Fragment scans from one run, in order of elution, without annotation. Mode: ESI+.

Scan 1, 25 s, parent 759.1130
121.0655; 40.1%
122.0687; 3.2%
138.0916; 14.8%
139.0960; 2.5%
540.0112; 2.0%
622.0291; 100.0%
623.0308; 14.9%
624.0348; 2.2%

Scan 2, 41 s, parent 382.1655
84.9608; 7.7%
138.0232; 4.6%
156.0333; 9.0%
174.0453; 4.9%
184.0284; 90.7%
185.0308; 5.7%
202.0392; 100.0%
203.0437; 7.0%
220.0498; 34.8%
283.0972; 14.9%

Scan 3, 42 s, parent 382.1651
84.9596; 9.7%
138.0253; 8.3%
156.0340; 9.7%
166.0589; 4.5%
174.0453; 6.0%
184.0289; 91.3%
192.0549; 10.7%
202.0395; 100.0%
220.0508; 18.4%
283.0973; 14.4%

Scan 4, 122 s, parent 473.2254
116.0701; 5.5%
195.0788; 59.8%
223.0412; 4.7%
223.0716; 100.0%
224.0739; 10.6%
294.1414; 5.6%
322.1413; 14.8%

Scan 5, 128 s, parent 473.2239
116.0698; 9.6%
122.0639; 7.3%
169.1362; 5.1%
195.0763; 74.1%
196.0839; 7.6%
223.0727; 100.0%
224.0762; 9.2%
260.1216; 5.8%
294.1423; 10.1%
322.1352; 6.7%

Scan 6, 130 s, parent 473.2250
116.0702; 26.7%
128.0742; 3.6%
129.1026; 5.5%
195.0775; 62.0%
196.0790; 7.0%
213.0910; 4.3%
223.0716; 100.0%
224.0747; 18.8%
294.1445; 10.1%
322.1431; 6.7%

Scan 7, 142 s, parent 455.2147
116.0714; 19.2%
128.0686; 3.6%
179.0825; 3.1%
195.0776; 77.3%
196.0818; 8.8%
223.0712; 100.0%
224.0757; 11.9%
225.0797; 3.7%
294.1428; 14.9%
322.1356; 3.3%

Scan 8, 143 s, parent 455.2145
116.0709; 7.4%
122.0614; 2.9%
161.0710; 3.8%
195.0773; 74.3%
196.0788; 9.2%
223.0722; 100.0%
224.0757; 16.2%
232.1467; 2.3%
294.1449; 7.0%
322.1399; 11.7%

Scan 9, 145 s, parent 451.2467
116.0704; 13.2%
155.1249; 7.2%
166.0550; 5.7%
175.1143; 8.4%
195.0761; 69.2%
200.1393; 13.9%
216.0962; 5.1%
223.0710; 100.0%
228.1338; 6.2%
294.1461; 5.2%

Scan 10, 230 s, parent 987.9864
173.1299; 51.4%
201.1244; 72.6%
272.1716; 100.0%
273.1747; 28.9%
403.2131; 47.8%
429.2345; 21.9%
531.2764; 39.0%
646.2977; 31.7%
759.3882; 28.1%
987.9839; 75.0%

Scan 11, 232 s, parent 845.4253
86.0971; 8.4%
120.0838; 7.7%
203.1039; 100.0%
204.1065; 16.8%
216.0963; 9.2%
234.1253; 9.4%
262.1209; 10.6%
316.1902; 7.2%
329.1849; 8.3%
375.1987; 12.0%

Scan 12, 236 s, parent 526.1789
214.9523; 9.7%
387.1839; 11.0%
404.2081; 9.2%
405.1932; 6.9%
485.1536; 56.1%
486.1553; 14.6%
487.1521; 6.4%
503.1630; 100.0%
504.1649; 20.0%
505.1689; 11.4%

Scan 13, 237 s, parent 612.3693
86.0965; 12.1%
157.1338; 29.0%
171.1113; 9.3%
179.0716; 8.8%
181.0497; 100.0%
185.1288; 18.6%
227.1013; 21.0%
242.1502; 21.0%
340.1891; 10.3%
609.3229; 7.4%

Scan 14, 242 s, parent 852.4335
70.0640; 4.4%
86.0963; 6.6%
216.0983; 10.1%
217.1192; 100.0%
218.1201; 10.5%
219.1244; 5.9%
262.1195; 7.8%
375.2037; 11.3%
590.3011; 4.4%
833.3740; 4.3%

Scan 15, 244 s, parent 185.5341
84.9604; 10.1%
147.0094; 15.7%
152.0622; 14.0%
153.0696; 9.4%
156.0152; 32.4%
165.0215; 34.6%
174.0264; 100.0%
175.0259; 10.6%
181.0650; 18.1%
183.0323; 9.6%

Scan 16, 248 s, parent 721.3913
89.0603; 11.4%
133.0845; 7.5%
349.1805; 7.3%
437.2361; 5.6%
525.2897; 7.2%
718.3792; 28.2%
718.8854; 21.4%
719.3818; 13.8%
719.8872; 5.4%
721.3908; 100.0%

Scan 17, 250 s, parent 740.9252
89.0610; 52.4%
133.0863; 100.0%
155.0723; 24.1%
177.1128; 35.9%
199.0999; 27.8%
349.1904; 27.2%
419.2283; 25.6%
437.2420; 29.1%
481.2620; 25.8%
644.0016; 46.4%

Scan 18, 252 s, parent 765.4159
133.0862; 8.4%
302.1467; 13.2%
393.2084; 9.0%
437.2328; 7.5%
481.2665; 7.6%
762.4156; 17.6%
762.9166; 10.1%
763.3643; 8.0%
763.4149; 8.7%
765.4167; 100.0%

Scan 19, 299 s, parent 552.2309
393.2089; 71.3%
395.2249; 84.0%
411.2192; 100.0%
413.2372; 78.0%
429.2295; 41.5%
491.1783; 34.9%
493.1936; 63.9%
494.1981; 29.1%
509.1901; 43.6%
511.2016; 48.4%

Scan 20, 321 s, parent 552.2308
395.2272; 61.9%
396.2308; 13.6%
413.2376; 79.2%
414.2399; 18.9%
431.2477; 33.5%
493.1926; 100.0%
494.1976; 24.7%
511.2044; 86.1%
512.2094; 24.9%
529.2139; 38.7%

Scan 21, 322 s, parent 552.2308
395.2264; 75.6%
413.2372; 98.1%
414.2427; 26.7%
431.2485; 36.7%
493.1931; 81.7%
494.1970; 27.4%
511.2043; 100.0%
512.2063; 28.7%
529.2149; 89.1%
530.2162; 30.6%

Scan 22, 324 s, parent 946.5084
217.1940; 5.4%
339.2676; 9.3%
357.2798; 100.0%
358.2828; 22.4%
359.2832; 4.8%
375.2906; 7.8%
423.3616; 23.9%
424.3651; 7.7%
441.3732; 29.8%
442.3807; 11.6%

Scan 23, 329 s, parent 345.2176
146.0601; 25.4%
147.0564; 28.6%
161.0741; 13.7%
172.0419; 13.9%
206.0694; 20.7%
219.0804; 15.0%
284.2042; 36.5%
285.1976; 100.0%
286.2027; 12.8%
345.2189; 34.8%

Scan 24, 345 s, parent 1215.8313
805.5251; 2.6%
819.5145; 3.8%
820.4993; 3.1%
821.5223; 24.5%
822.5261; 16.8%
823.5389; 100.0%
824.5444; 50.7%
825.5470; 14.1%
826.5469; 3.3%
827.5300; 3.2%

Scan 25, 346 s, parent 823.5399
413.2379; 12.5%
429.2342; 8.0%
431.2520; 9.9%
449.2584; 10.4%
465.2526; 14.1%
467.2687; 12.2%
805.5222; 11.2%
806.5267; 12.4%
821.5263; 51.2%
823.5379; 100.0%

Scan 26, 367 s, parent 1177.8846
339.2691; 6.5%
357.2798; 100.0%
358.2830; 27.6%
359.2858; 3.5%
375.2899; 19.4%
376.2935; 5.3%
767.5822; 3.0%
785.5927; 15.7%
786.5961; 8.8%
787.5996; 2.4%

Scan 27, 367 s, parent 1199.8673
413.2668; 1.8%
415.2828; 100.0%
416.2863; 25.8%
417.2889; 4.1%
433.2933; 13.4%
434.2972; 3.3%
608.4197; 1.5%
807.5743; 19.7%
808.5775; 10.6%
809.5811; 2.8%

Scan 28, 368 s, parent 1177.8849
339.2689; 6.1%
357.2799; 100.0%
358.2830; 26.6%
359.2862; 3.6%
375.2901; 16.8%
376.2935; 4.2%
393.3009; 1.8%
767.5839; 2.1%
785.5923; 10.7%
786.5949; 5.7%

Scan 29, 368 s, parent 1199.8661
413.2669; 31.7%
414.2697; 8.1%
415.2825; 100.0%
416.2859; 26.6%
417.2894; 4.3%
433.2936; 13.2%
434.2960; 4.0%
807.5734; 15.3%
808.5773; 8.2%
809.5800; 2.4%

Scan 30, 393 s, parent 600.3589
541.3165; 2.1%
559.3318; 25.6%
560.3365; 8.7%
577.3409; 100.0%
578.3452; 36.0%
579.3453; 5.9%
580.3516; 2.8%
595.3526; 38.6%
596.3573; 9.0%
597.3627; 3.6%

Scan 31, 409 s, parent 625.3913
393.9732; 3.1%
413.9781; 1.7%
455.9883; 2.4%
475.9943; 3.7%
477.9902; 5.4%
540.0069; 13.3%
558.0159; 3.7%
622.0289; 100.0%
623.0316; 27.1%
625.3928; 8.4%

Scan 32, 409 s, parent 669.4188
278.2240; 3.4%
622.0280; 15.0%
623.0358; 5.0%
669.4178; 100.0%

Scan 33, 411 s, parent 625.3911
393.9713; 2.6%
413.9765; 2.0%
455.9879; 2.4%
475.9954; 2.4%
477.9892; 5.0%
540.0059; 12.3%
541.0095; 2.9%
558.0172; 3.5%
622.0289; 100.0%
623.0316; 24.8%

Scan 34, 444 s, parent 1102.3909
481.3654; 29.7%
482.3726; 11.5%
644.0108; 100.0%
645.0106; 12.8%
646.0089; 5.2%
649.2293; 4.2%
707.5437; 5.5%

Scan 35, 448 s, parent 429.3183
85.0291; 5.7%
165.0910; 17.1%
311.2950; 87.2%
312.2954; 23.7%
413.2669; 5.6%
429.3204; 100.0%

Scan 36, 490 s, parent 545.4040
215.1324; 5.0%
545.4039; 100.0%

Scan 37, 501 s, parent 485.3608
184.8905; 3.3%
485.3606; 100.0%

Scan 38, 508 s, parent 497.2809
268.9412; 4.9%
283.2682; 4.8%
441.2192; 24.4%
497.2781; 100.0%

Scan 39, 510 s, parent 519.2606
149.0438; 5.7%
184.8876; 6.0%
225.0469; 5.4%
251.0453; 5.3%
281.0490; 6.5%
299.0593; 10.8%
419.2341; 5.8%
516.3984; 4.5%
517.3676; 4.4%
519.2625; 100.0%

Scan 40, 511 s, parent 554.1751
223.0645; 94.3%
225.0435; 42.1%
267.0005; 27.6%
281.0545; 25.1%
285.0104; 43.7%
299.0616; 55.7%
355.0700; 100.0%
356.0710; 36.8%
550.6313; 21.7%
551.6345; 59.7%

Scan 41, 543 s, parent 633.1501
223.0635; 5.2%
224.0637; 2.5%
225.0610; 4.9%
285.0117; 3.0%
287.0121; 3.1%
355.0706; 5.9%
356.0703; 4.8%
357.0677; 12.4%
358.0710; 2.9%
633.1496; 100.0%

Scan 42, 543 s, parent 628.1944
223.0632; 49.9%
225.0437; 19.7%
281.0512; 18.8%
285.0097; 33.8%
299.0623; 43.8%
355.0698; 100.0%
356.0705; 29.0%
357.0679; 21.4%
359.0298; 16.2%
371.1016; 22.8%

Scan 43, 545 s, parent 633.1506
223.0646; 7.3%
283.2625; 4.0%
285.0105; 4.7%
287.0088; 4.6%
301.0641; 5.3%
355.0703; 7.5%
356.0724; 4.3%
357.0673; 15.4%
358.0691; 4.2%
633.1501; 100.0%

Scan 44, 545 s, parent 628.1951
223.0638; 54.4%
225.0430; 24.0%
266.9995; 26.0%
281.0514; 24.5%
285.0111; 38.1%
299.0619; 40.6%
355.0701; 100.0%
356.0715; 33.5%
357.0645; 24.2%
359.0283; 20.1%

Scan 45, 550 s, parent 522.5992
522.5355; 5.3%
522.5980; 100.0%

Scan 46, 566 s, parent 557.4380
184.8922; 9.7%
281.2675; 7.1%
283.2763; 13.0%
284.8117; 5.6%
557.4401; 100.0%

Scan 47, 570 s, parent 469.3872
138.1284; 6.4%
284.3358; 4.9%
284.8138; 6.8%
469.3883; 100.0%

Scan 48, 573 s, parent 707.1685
223.0630; 3.4%
299.0628; 3.8%
301.0590; 2.3%
355.0703; 6.2%
356.0709; 4.3%
357.0682; 9.0%
358.0693; 3.0%
361.0245; 2.4%
431.0837; 2.2%
707.1682; 100.0%

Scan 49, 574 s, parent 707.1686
223.0654; 7.6%
299.0612; 5.3%
301.0551; 2.9%
355.0729; 4.8%
356.0724; 4.9%
357.0694; 11.7%
361.0243; 3.0%
362.0278; 3.2%
373.0959; 3.7%
707.1705; 100.0%

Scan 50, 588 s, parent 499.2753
184.8898; 4.2%
190.9034; 4.5%
497.3825; 8.0%
499.2735; 100.0%

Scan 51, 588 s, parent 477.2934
147.1168; 10.7%
184.8880; 5.0%
253.0432; 100.0%
254.0470; 13.6%
271.0494; 8.6%
307.1129; 7.9%
309.1037; 64.1%
365.1690; 29.5%
366.1654; 6.8%
461.2612; 6.8%

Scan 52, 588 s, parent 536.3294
253.0427; 59.5%
282.2793; 100.0%
283.2813; 22.2%
299.3062; 17.9%
309.1055; 88.5%
310.1087; 12.2%
365.1671; 87.9%
366.1728; 18.1%
421.2304; 25.0%
499.2733; 46.6%

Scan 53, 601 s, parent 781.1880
223.0644; 9.4%
299.0633; 7.4%
300.0631; 6.1%
301.0585; 6.7%
355.0696; 18.0%
356.0715; 11.8%
357.0671; 15.6%
359.0269; 5.9%
373.0987; 5.8%
781.1879; 100.0%

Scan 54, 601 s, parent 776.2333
223.0647; 28.9%
281.0498; 18.3%
285.0111; 15.8%
299.0629; 42.6%
355.0702; 100.0%
356.0717; 36.4%
357.0681; 16.9%
359.0288; 29.3%
371.1015; 30.6%
429.0904; 20.5%

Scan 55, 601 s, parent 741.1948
149.0453; 35.7%
167.0566; 24.8%
225.0437; 22.4%
239.0939; 28.8%
281.0510; 41.4%
299.0624; 100.0%
300.0643; 29.9%
341.0191; 27.1%
359.0285; 41.2%
415.0352; 24.8%

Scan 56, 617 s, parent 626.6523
190.9026; 4.1%
355.0719; 3.7%
455.9891; 3.3%
477.0000; 3.8%
541.0123; 17.5%
542.0115; 5.9%
560.0216; 3.8%
623.0316; 100.0%
624.0330; 71.4%
625.0369; 7.5%

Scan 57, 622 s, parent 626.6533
190.9003; 5.3%
355.0741; 6.3%
413.9793; 4.8%
540.0035; 5.3%
541.0095; 14.3%
542.0047; 6.9%
559.0204; 5.4%
623.0333; 100.0%
624.0342; 65.1%
625.0414; 5.9%

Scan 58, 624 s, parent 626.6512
190.9027; 3.6%
292.9372; 3.6%
478.9958; 4.5%
541.0094; 13.2%
559.0284; 4.0%
560.0280; 3.2%
622.0293; 4.4%
623.0313; 100.0%
624.0324; 65.2%
625.0347; 8.8%

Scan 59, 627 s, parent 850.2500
223.0647; 22.7%
281.0507; 15.8%
299.0621; 42.4%
341.0194; 18.8%
355.0707; 100.0%
356.0713; 28.4%
357.0697; 19.1%
359.0299; 33.0%
371.1014; 39.1%
429.0889; 26.2%

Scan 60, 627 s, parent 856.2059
300.0615; 16.5%
301.0580; 14.2%
355.0687; 35.7%
356.0724; 39.4%
357.0686; 49.4%
358.0733; 15.7%
359.0293; 14.8%
361.0195; 14.5%
371.1020; 16.9%
856.2076; 100.0%

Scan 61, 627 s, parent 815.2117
149.0450; 27.5%
221.0836; 30.8%
239.0954; 27.2%
281.0514; 39.6%
285.0121; 28.8%
299.0628; 62.7%
341.0202; 25.5%
355.0704; 100.0%
356.0726; 58.6%
359.0273; 41.8%

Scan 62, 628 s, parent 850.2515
223.0642; 20.2%
281.0503; 15.5%
285.0101; 17.9%
299.0627; 29.6%
355.0703; 100.0%
356.0721; 32.6%
357.0684; 20.8%
359.0308; 25.8%
371.1016; 32.6%
429.0886; 23.3%

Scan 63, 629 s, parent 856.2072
299.0639; 14.3%
355.0725; 36.6%
356.0713; 22.6%
357.0682; 34.0%
358.0656; 12.7%
359.0301; 12.1%
361.0308; 9.8%
373.0979; 12.5%
431.0844; 12.9%
856.2061; 100.0%

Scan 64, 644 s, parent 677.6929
138.1271; 12.2%
166.1221; 41.6%
184.1336; 47.2%
242.2844; 38.6%
270.3185; 30.6%
407.3999; 15.7%
408.3863; 13.1%
435.4331; 17.4%
436.4190; 17.1%
677.6950; 100.0%

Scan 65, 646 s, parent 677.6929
138.1305; 10.4%
166.1236; 43.4%
167.1259; 14.7%
184.1343; 34.3%
242.2831; 25.1%
270.3159; 23.7%
408.3866; 10.4%
435.4281; 11.8%
436.4147; 12.3%
677.6942; 100.0%

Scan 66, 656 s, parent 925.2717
223.0644; 17.7%
299.0627; 25.4%
355.0703; 100.0%
356.0713; 29.8%
357.0687; 21.8%
359.0309; 29.4%
371.1020; 41.3%
429.0878; 38.9%
430.0876; 17.3%
445.1203; 16.4%

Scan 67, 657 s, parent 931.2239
355.0717; 30.1%
356.0718; 27.8%
357.0718; 42.8%
358.0638; 15.7%
359.0283; 16.4%
361.0319; 15.4%
371.1009; 14.5%
373.1017; 23.2%
929.2273; 100.0%
931.2231; 74.4%

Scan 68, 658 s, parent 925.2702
223.0642; 18.7%
299.0600; 26.1%
355.0703; 100.0%
356.0720; 40.6%
357.0704; 26.6%
359.0262; 24.6%
371.1017; 36.2%
429.0903; 31.7%
445.1213; 17.8%
922.0054; 56.6%

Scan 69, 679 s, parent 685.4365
685.4367; 100.0%

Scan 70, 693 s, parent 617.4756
393.9713; 3.9%
455.9818; 3.7%
475.9942; 5.3%
477.9923; 7.1%
540.0071; 15.5%
558.0200; 6.7%
559.5181; 100.0%
560.5245; 36.0%
561.5255; 6.3%
615.5783; 10.7%

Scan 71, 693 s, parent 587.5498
558.0134; 4.8%
587.5496; 100.0%

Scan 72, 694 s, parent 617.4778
393.9703; 6.1%
455.9872; 4.1%
475.9906; 3.7%
477.9878; 5.7%
540.0081; 13.3%
558.0175; 5.5%
559.5192; 100.0%
560.5214; 34.4%
561.5207; 6.8%
615.5794; 8.3%

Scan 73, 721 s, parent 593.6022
90.9773; 3.9%
158.9652; 5.6%
206.8938; 4.0%
216.9207; 4.1%
309.3273; 21.2%
310.3105; 100.0%
311.3161; 16.4%
327.3362; 21.0%
328.3410; 6.8%
593.6006; 6.1%

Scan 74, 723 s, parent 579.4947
107.9682; 6.1%
156.9523; 4.9%
216.9214; 10.5%
576.4111; 7.0%
579.4977; 100.0%

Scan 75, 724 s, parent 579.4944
80.9494; 7.6%
158.9658; 6.0%
216.9269; 4.9%
226.9540; 6.1%
293.1501; 5.3%
576.4147; 5.9%
577.3819; 5.0%
577.4197; 6.3%
579.4946; 100.0%

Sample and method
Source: Acinonyx jubatus
Acquired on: maXis
Health: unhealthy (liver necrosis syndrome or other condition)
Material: feces
Dataset: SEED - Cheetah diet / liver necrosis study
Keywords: cheetah, liver, diet, food, fecal
